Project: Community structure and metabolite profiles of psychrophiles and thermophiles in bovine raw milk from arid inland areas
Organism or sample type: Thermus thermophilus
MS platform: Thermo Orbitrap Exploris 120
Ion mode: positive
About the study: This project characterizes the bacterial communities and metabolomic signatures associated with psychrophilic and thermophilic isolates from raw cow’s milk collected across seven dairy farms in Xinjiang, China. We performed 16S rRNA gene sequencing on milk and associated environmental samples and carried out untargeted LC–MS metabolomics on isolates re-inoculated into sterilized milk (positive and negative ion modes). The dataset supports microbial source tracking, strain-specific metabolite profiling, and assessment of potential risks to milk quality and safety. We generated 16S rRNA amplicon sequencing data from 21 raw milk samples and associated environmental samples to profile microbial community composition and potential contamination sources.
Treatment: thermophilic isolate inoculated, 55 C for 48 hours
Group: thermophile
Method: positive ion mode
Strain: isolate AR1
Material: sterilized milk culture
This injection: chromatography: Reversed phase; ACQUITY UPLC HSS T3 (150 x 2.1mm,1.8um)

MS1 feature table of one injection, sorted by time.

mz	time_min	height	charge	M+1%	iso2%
222.1129	6.48	6.1e4	-	-	-
445.3683	6.48	1.0e5	-	-	-
369.2628	6.48	8.7e4	-	-	-
757.5240	6.48	7.2e4	-	-	-
283.2637	6.48	6.6e4	-	-	-
127.0391	6.48	6.3e4	-	-	-
313.2371	6.48	6.3e4	-	-	-
339.2325	6.49	3.2e5	1	29	-
455.1605	6.49	1.3e5	-	-	-
351.1784	6.49	1.0e5	-	-	-
385.8354	6.49	9.8e4	-	-	-
371.3163	6.49	9.0e4	-	-	-
547.8396	6.49	6.9e4	-	-	-
408.4208	6.49	2.4e5	1	40	-
407.8481	6.49	1.2e5	-	-	-
568.4015	6.49	1.2e5	-	-	-
450.2049	6.49	1.0e5	-	-	-
435.1758	6.49	8.1e4	-	-	-
700.6462	6.49	7.1e4	-	-	-
440.4106	6.49	5.7e4	-	-	-
486.4527	6.50	3.0e5	1	31	-
433.1783	6.50	2.7e5	-	-	-
319.2270	6.50	1.9e5	-	-	-
478.2362	6.50	1.5e5	-	-	-
442.4262	6.50	1.4e5	-	-	-
570.7220	6.50	9.7e4	-	-	-
211.1698	6.50	8.4e4	-	-	-
589.5195	6.50	6.0e4	-	-	-
442.3770	6.50	1.4e5	-	-	-
584.7288	6.50	1.2e5	-	-	-
394.3297	6.50	1.2e5	-	-	-
356.2229	6.50	1.2e5	-	-	-
459.4033	6.50	9.8e4	-	-	-
354.3004	6.50	8.5e4	-	-	-
214.2168	6.50	8.5e4	-	-	-
367.2851	6.50	7.6e4	-	-	-
544.3425	6.50	6.0e4	-	-	-
480.3092	6.51	9.6e4	-	-	-
541.1220	6.51	7.4e4	-	-	-
382.4051	6.51	6.9e4	-	-	-
741.1955	6.51	6.8e4	-	-	-
311.1648	6.51	3.9e5	-	-	-
372.3482	6.51	1.5e5	-	-	-
182.9621	6.51	1.2e5	-	-	-
942.7413	6.51	7.1e4	-	-	-
163.9908	6.51	6.5e4	-	-	-
395.3326	6.51	6.2e4	-	-	-
215.1259	6.52	1.0e5	-	-	-
302.2695	6.52	8.7e4	-	-	-
317.2107	6.52	8.2e4	-	-	-
600.4700	6.52	8.0e4	-	-	-
544.5459	6.52	7.9e4	-	-	-
463.3559	6.52	3.3e5	1	42	-
422.4001	6.52	1.6e5	-	-	-
282.2797	6.52	1.3e5	-	-	-
585.0636	6.52	1.1e5	-	-	-
568.7368	6.52	1.1e5	-	-	-
671.1758	6.52	9.9e4	-	-	-
293.2115	6.52	8.5e4	-	-	-
817.6525	6.52	7.6e4	-	-	-
378.3240	6.52	7.3e4	-	-	-
570.0534	6.52	1.5e5	3	98	-
260.2013	6.52	1.2e5	-	-	-
388.2558	6.52	9.1e4	-	-	-
396.4207	6.53	3.0e5	1	32	-
939.7860	6.53	1.1e5	-	-	-
745.5577	6.53	7.5e4	-	-	-
425.2803	6.53	6.2e4	-	-	-
676.4988	6.53	3.0e5	-	-	-
441.3943	6.53	1.3e5	-	-	-
553.7260	6.53	1.1e5	-	-	-
595.1580	6.53	1.0e5	-	-	-
668.6566	6.53	7.9e4	-	-	-
658.5109	6.53	7.8e4	-	-	-
385.3488	6.53	6.4e4	-	-	-
770.5645	6.53	5.3e4	-	-	-
229.1591	6.54	1.9e5	-	-	-
446.3307	6.54	1.3e5	-	-	-
424.3655	6.54	1.4e5	-	-	-
474.3260	6.54	1.2e5	-	-	-
386.4001	6.54	1.2e5	-	-	-
688.4492	6.54	1.0e5	-	-	-
123.0919	6.54	1.0e5	-	-	-
354.9327	6.54	8.3e4	-	-	-
812.6145	6.54	8.2e4	-	-	-
874.5563	6.54	6.3e4	-	-	-
209.1540	6.55	1.5e5	-	-	-
464.3016	6.55	1.1e5	-	-	-
253.2167	6.55	9.8e4	-	-	-
301.2166	6.55	8.8e4	-	-	-
397.3473	6.55	7.7e4	-	-	-
545.1507	6.55	1.9e5	-	-	-
273.0790	6.55	1.7e5	-	-	-
325.2169	6.55	1.6e5	-	-	-
410.4364	6.55	1.0e5	-	-	-
768.5547	6.55	1.0e5	-	-	-
734.5678	6.56	7.4e4	-	-	-
336.2621	6.56	6.4e4	-	-	-
212.0533	6.56	2.0e5	-	-	-
447.1002	6.56	1.6e5	-	-	-
396.2907	6.56	1.5e5	-	-	-
540.7029	6.56	1.3e5	-	-	-
338.3776	6.56	1.1e5	-	-	-
131.9744	6.56	9.0e4	-	-	-
614.1836	6.56	8.9e4	-	-	-
652.1469	6.56	8.8e4	-	-	-
355.4137	6.56	7.8e4	-	-	-
747.6093	6.56	7.8e4	-	-	-
129.0660	6.56	7.7e4	-	-	-
906.4344	6.58	1.5e5	-	-	-
306.2796	6.58	1.2e5	-	-	-
463.4520	6.58	1.0e5	-	-	-
281.2479	6.58	9.8e4	-	-	-
703.5754	6.58	7.2e4	-	-	-
277.2168	6.58	2.8e5	-	-	-
263.2375	6.58	1.2e5	-	-	-
114.0663	6.58	1.2e5	-	-	-
360.2904	6.58	9.8e4	-	-	-
709.4834	6.58	6.8e4	-	-	-
475.3461	6.59	1.0e5	-	-	-
594.6832	6.59	9.6e4	-	-	-
385.3493	6.59	8.5e4	-	-	-
868.7220	6.59	8.2e4	-	-	-
541.1218	6.59	8.0e4	-	-	-
371.3165	6.59	7.5e4	-	-	-
384.7176	6.59	7.4e4	-	-	-
193.1590	6.59	1.5e5	-	-	-
814.6343	6.59	1.4e5	-	-	-
239.1494	6.59	1.2e5	-	-	-
700.6462	6.59	1.1e5	-	-	-
317.2100	6.59	1.1e5	-	-	-
231.1247	6.59	1.0e5	-	-	-
808.5851	6.59	8.6e4	-	-	-
628.5003	6.59	7.2e4	-	-	-
410.4004	6.60	2.3e5	-	-	-
197.1540	6.60	1.6e5	-	-	-
555.3781	6.60	1.4e5	-	-	-
863.2237	6.60	1.3e5	-	-	-
255.2323	6.60	1.2e5	-	-	-
541.0366	6.60	1.1e5	-	-	-
225.1853	6.60	9.5e4	-	-	-
757.5599	6.60	8.9e4	-	-	-
758.5698	6.60	3.7e5	-	-	-
851.8160	6.60	1.5e5	-	-	-
335.2203	6.60	1.5e5	-	-	-
730.5389	6.60	1.2e5	-	-	-
346.7498	6.60	9.3e4	-	-	-
137.1076	6.60	8.6e4	-	-	-
214.2170	6.60	8.1e4	-	-	-
203.1797	6.60	7.4e4	-	-	-
429.3734	6.61	1.7e5	-	-	-
215.1257	6.61	1.0e5	-	-	-
129.1024	6.61	7.5e4	-	-	-
262.1443	6.62	1.6e5	-	-	-
105.0337	6.62	1.4e5	-	-	-
370.3324	6.62	1.4e5	-	-	-
213.1138	6.62	1.2e5	-	-	-
595.1589	6.62	9.5e4	-	-	-
277.1803	6.62	3.6e5	-	-	-
200.2013	6.62	1.1e5	-	-	-
958.6347	6.62	9.7e4	-	-	-
780.0229	6.62	7.1e4	-	-	-
342.3738	6.63	1.2e5	-	-	-
528.4113	6.63	1.2e5	-	-	-
407.3468	6.63	1.2e5	-	-	-
475.2983	6.63	1.1e5	-	-	-
915.5661	6.63	9.8e4	-	-	-
916.5715	6.63	9.4e4	-	-	-
919.7350	6.63	9.3e4	-	-	-
468.3903	6.63	9.0e4	-	-	-
392.3143	6.63	1.3e5	-	-	-
360.1813	6.63	1.3e5	-	-	-
484.3851	6.63	1.0e5	-	-	-
541.1441	6.63	9.3e4	-	-	-
757.5234	6.63	9.1e4	-	-	-
710.2191	6.63	8.4e4	-	-	-
283.2637	6.63	7.0e4	-	-	-
847.0188	6.64	1.3e5	-	-	-
474.3127	6.64	1.2e5	-	-	-
458.2911	6.64	3.5e5	-	-	-
781.7628	6.64	1.6e5	-	-	-
852.6058	6.64	1.2e5	-	-	-
257.2675	6.64	1.2e5	-	-	-
369.3521	6.64	1.1e5	-	-	-
526.3615	6.64	9.8e4	-	-	-
180.9901	6.64	8.0e4	-	-	-
523.1169	6.64	3.0e5	-	-	-
163.1121	6.64	1.3e5	-	-	-
230.2482	6.64	8.0e4	-	-	-
313.2363	6.65	2.2e5	-	-	-
847.2180	6.65	2.1e5	-	-	-
783.5734	6.65	2.0e5	-	-	-
714.2337	6.65	1.5e5	-	-	-
324.2519	6.65	1.3e5	-	-	-
799.5579	6.65	9.4e4	-	-	-
101.1960	6.65	6.1e4	-	-	-
519.1396	6.65	3.4e5	-	-	-
258.2432	6.65	3.2e5	-	-	-
348.2904	6.65	2.5e5	-	-	-
503.3490	6.65	1.7e5	-	-	-
413.3788	6.65	1.6e5	-	-	-
350.3426	6.65	1.2e5	-	-	-
401.2883	6.65	1.1e5	-	-	-
762.2185	6.65	1.1e5	-	-	-
432.3559	6.65	9.5e4	-	-	-
613.5161	6.65	8.0e4	-	-	-
396.3331	6.65	7.9e4	-	-	-
372.3478	6.66	3.0e5	-	-	-
440.3593	6.66	1.3e5	-	-	-
145.9857	6.66	1.2e5	-	-	-
438.3796	6.66	1.2e5	-	-	-
446.1217	6.66	8.2e4	-	-	-
543.1004	6.66	2.6e5	1	54	39
394.3295	6.66	2.1e5	-	-	-
372.3115	6.66	2.0e5	-	-	-
755.5332	6.66	1.7e5	-	-	-
784.5840	6.66	1.7e5	-	-	-
711.5224	6.66	1.6e5	-	-	-
992.4720	6.66	1.5e5	-	-	-
291.2534	6.66	1.1e5	-	-	-
262.1807	6.67	1.3e5	-	-	-
524.1172	6.67	1.3e5	-	-	-
958.7724	6.67	1.3e5	-	-	-
425.1973	6.67	1.3e5	-	-	-
406.2676	6.67	1.2e5	-	-	-
116.0708	6.67	1.1e5	-	-	-
137.1075	6.67	9.3e4	-	-	-
411.3630	6.67	1.4e5	-	-	-
235.2061	6.68	2.1e5	-	-	-
756.0338	6.68	1.3e5	-	-	-
331.3042	6.68	1.2e5	-	-	-
557.4450	6.68	1.1e5	-	-	-
299.3508	6.68	1.0e5	-	-	-
101.7466	6.68	9.9e4	-	-	-
215.1259	6.68	9.9e4	-	-	-
847.4189	6.68	1.6e5	-	-	-
938.7825	6.68	1.6e5	-	-	-
409.2020	6.68	1.3e5	-	-	-
429.3193	6.68	1.2e5	-	-	-
110.5185	6.68	1.2e5	-	-	-
496.4216	6.68	1.1e5	-	-	-
756.4174	6.68	1.1e5	-	-	-
597.4342	6.68	1.0e5	-	-	-
577.3363	6.68	9.4e4	-	-	-
874.5559	6.68	8.6e4	-	-	-
336.2624	6.68	8.5e4	-	-	-
955.5487	6.69	1.9e5	-	-	-
469.3143	6.69	1.2e5	-	-	-
970.7721	6.69	1.1e5	-	-	-
707.3937	6.69	1.0e5	-	-	-
551.4253	6.69	8.1e4	-	-	-
713.2366	6.69	2.4e5	-	-	-
735.9965	6.69	2.0e5	-	-	-
172.9566	6.69	1.7e5	-	-	-
851.2157	6.69	1.6e5	-	-	-
385.7250	6.69	1.3e5	-	-	-
364.2042	6.70	1.8e5	-	-	-
850.2219	6.70	1.6e5	-	-	-
552.3028	6.70	1.6e5	-	-	-
850.8244	6.70	1.4e5	-	-	-
787.5384	6.70	1.4e5	-	-	-
662.5025	6.70	1.1e5	-	-	-
600.4695	6.70	9.9e4	-	-	-
733.5194	6.70	2.0e5	2	81	-
255.2325	6.71	1.9e5	-	-	-
529.3163	6.71	1.4e5	-	-	-
122.0966	6.71	1.3e5	-	-	-
103.9558	6.71	1.3e5	-	-	-
425.2806	6.71	1.3e5	-	-	-
737.5460	6.71	1.3e5	-	-	-
595.1592	6.71	1.2e5	-	-	-
559.5183	6.71	1.2e5	-	-	-
301.0759	6.71	8.3e4	-	-	-
551.2991	6.71	3.6e5	-	-	-
297.0829	6.71	3.4e5	-	-	-
848.0100	6.71	1.8e5	-	-	-
730.5387	6.71	1.1e5	-	-	-
700.6457	6.71	1.0e5	-	-	-
914.7789	6.71	1.0e5	-	-	-
837.6758	6.71	9.0e4	-	-	-
388.2560	6.71	8.0e4	-	-	-
389.1124	6.72	2.2e5	-	-	-
711.5112	6.72	1.6e5	-	-	-
299.0622	6.72	1.5e5	-	-	-
372.1028	6.72	1.4e5	-	-	-
129.0185	6.72	3.1e5	-	-	-
762.2189	6.72	1.2e5	-	-	-
717.4455	6.72	1.1e5	-	-	-
409.3472	6.72	1.0e5	-	-	-
744.5548	6.73	2.0e5	-	-	-
404.2651	6.73	1.7e5	-	-	-
287.1493	6.73	1.5e5	-	-	-
540.4481	6.73	1.0e5	-	-	-
708.4706	6.73	8.7e4	-	-	-
718.5375	6.73	3.3e5	1	53	-
538.1658	6.73	3.2e5	-	-	-
248.1481	6.73	2.8e5	-	-	-
728.5673	6.73	2.2e5	-	-	-
704.5225	6.73	1.9e5	-	-	-
177.1640	6.73	1.8e5	-	-	-
320.2568	6.73	1.6e5	-	-	-
848.2103	6.73	1.5e5	-	-	-
881.5762	6.73	1.5e5	-	-	-
702.5085	6.73	1.4e5	-	-	-
131.5337	6.73	1.4e5	-	-	-
487.3613	6.73	1.3e5	-	-	-
102.1279	6.73	1.2e5	-	-	-
600.5724	6.73	1.1e5	-	-	-
298.2746	6.74	3.2e5	-	-	-
911.5587	6.74	2.1e5	-	-	-
725.4485	6.74	1.9e5	-	-	-
123.9646	6.74	1.7e5	-	-	-
768.5564	6.74	1.6e5	-	-	-
489.3141	6.74	1.6e5	-	-	-
623.2874	6.74	1.5e5	-	-	-
468.3900	6.74	1.5e5	-	-	-
349.2740	6.74	1.4e5	-	-	-
337.2746	6.74	1.4e5	-	-	-
376.3216	6.74	1.3e5	-	-	-
496.4736	6.74	1.3e5	-	-	-
658.5108	6.74	1.3e5	-	-	-
851.0210	6.74	1.3e5	-	-	-
712.0072	6.74	1.1e5	-	-	-
480.5151	6.74	1.1e5	-	-	-
824.6547	6.74	1.4e5	-	-	-
741.1960	6.74	1.2e5	-	-	-
654.5109	6.74	8.9e4	-	-	-
392.1890	6.74	8.5e4	-	-	-
691.5103	6.74	3.6e5	-	-	-
843.8130	6.74	1.5e5	-	-	-
811.6048	6.74	1.4e5	-	-	-
878.6995	6.74	1.2e5	-	-	-
548.3627	6.74	1.1e5	-	-	-
213.1139	6.75	1.6e5	-	-	-
852.6070	6.75	1.5e5	-	-	-
740.5213	6.75	1.4e5	-	-	-
724.4945	6.75	1.3e5	-	-	-
539.1671	6.75	1.3e5	-	-	-
262.1805	6.75	1.3e5	-	-	-
713.9831	6.75	1.9e5	-	-	-
209.0699	6.75	1.7e5	-	-	-
138.9955	6.75	1.3e5	-	-	-
199.1809	6.75	1.2e5	-	-	-
714.5088	6.76	3.6e5	-	-	-
850.4236	6.76	2.5e5	-	-	-
371.2224	6.76	1.8e5	-	-	-
407.3469	6.76	1.8e5	-	-	-
518.7803	6.76	1.7e5	2	104	-
346.2746	6.76	1.7e5	-	-	-
333.2043	6.76	1.6e5	-	-	-
762.5988	6.76	1.5e5	-	-	-
668.6562	6.76	1.3e5	-	-	-
207.0178	6.76	1.2e5	-	-	-
206.1668	6.76	1.1e5	-	-	-
685.9189	6.76	2.8e5	-	-	-
546.4888	6.76	1.8e5	-	-	-
121.0285	6.76	1.5e5	-	-	-
814.6372	6.76	1.5e5	-	-	-
671.1758	6.76	1.4e5	-	-	-
379.0845	6.76	1.4e5	-	-	-
301.0761	6.76	1.2e5	-	-	-
116.0707	6.76	1.1e5	-	-	-
303.0067	6.77	3.7e5	-	-	-
465.3128	6.77	3.6e5	2	88	-
261.9802	6.77	3.5e5	-	-	-
420.0878	6.77	3.3e5	-	-	-
152.0069	6.77	3.3e5	-	-	-
274.0530	6.77	3.2e5	-	-	-
789.6199	6.77	3.1e5	1	62	-
190.0502	6.77	2.5e5	-	-	-
228.5830	6.77	2.4e5	-	-	-
445.1957	6.77	2.2e5	-	-	-
104.1071	6.77	2.1e5	-	-	-
269.2479	6.77	2.0e5	-	-	-
385.3333	6.77	1.9e5	-	-	-
200.5516	6.77	1.9e5	-	-	-
498.2669	6.77	1.8e5	-	-	-
864.0153	6.77	1.7e5	-	-	-
691.9706	6.77	1.7e5	-	-	-
963.5905	6.77	1.6e5	1	75	-
572.5412	6.77	1.6e5	-	-	-
409.3838	6.77	1.5e5	-	-	-
683.9180	6.77	1.5e5	-	-	-
802.6884	6.77	1.4e5	-	-	-
658.6264	6.77	1.2e5	-	-	-
549.3442	6.77	2.9e5	-	-	-
694.4511	6.77	2.9e5	-	-	-
280.2640	6.77	2.8e5	-	-	-
398.8429	6.77	2.4e5	-	-	-
301.1414	6.77	2.2e5	-	-	-
207.0720	6.77	1.8e5	-	-	-
341.3614	6.77	1.7e5	-	-	-
613.4003	6.77	1.6e5	-	-	-
727.4005	6.77	1.5e5	-	-	-
541.1213	6.77	1.5e5	-	-	-
392.3413	6.77	1.4e5	-	-	-
319.2255	6.77	1.4e5	-	-	-
337.2747	6.77	1.1e5	-	-	-
760.5846	6.78	3.3e5	1	50	-
498.7683	6.78	2.4e5	-	-	-
